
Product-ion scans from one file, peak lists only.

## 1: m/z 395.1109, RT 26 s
major (> 50 %): 59.013; 78.984; 102.947; 146.938; 220.254; 223.156
moderate (15–50 %): 63.961; 75.971; 89.023; 93.881

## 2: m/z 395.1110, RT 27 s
major (> 50 %): 63.961; 102.947; 153.186; 201.147; 210.927; 220.252

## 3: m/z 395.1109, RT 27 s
major (> 50 %): 216.256
moderate (15–50 %): 78.984; 146.938; 174.954; 198.838

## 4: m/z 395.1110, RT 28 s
major (> 50 %): 61.987; 89.023; 102.947; 146.937; 186.890; 220.259; 378.248

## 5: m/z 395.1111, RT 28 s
major (> 50 %): 216.265
moderate (15–50 %): 96.874; 146.938
minor (≤ 15 %): 67.960; 140.934; 241.213; 320.250

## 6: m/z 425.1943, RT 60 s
major (> 50 %): 215.999
moderate (15–50 %): 66.022; 108.148; 144.011; 158.977; 201.932; 353.291

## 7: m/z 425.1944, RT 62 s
major (> 50 %): 59.548; 68.724; 73.219; 111.953; 120.894; 130.334; 220.250; 267.572

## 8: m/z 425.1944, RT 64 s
major (> 50 %): 72.938; 147.090; 220.251; 220.276

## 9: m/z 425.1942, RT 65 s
major (> 50 %): 216.002
moderate (15–50 %): 65.995; 167.033; 245.889; 309.050; 357.153

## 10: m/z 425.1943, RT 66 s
major (> 50 %): 215.997
moderate (15–50 %): 59.013; 382.757
minor (≤ 15 %): 50.965; 79.042; 111.971; 162.017

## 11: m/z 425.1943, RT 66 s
major (> 50 %): 59.012; 115.915; 139.906; 220.245; 220.269

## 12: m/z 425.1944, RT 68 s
major (> 50 %): 59.013; 168.181; 180.123; 188.868; 220.263; 244.143
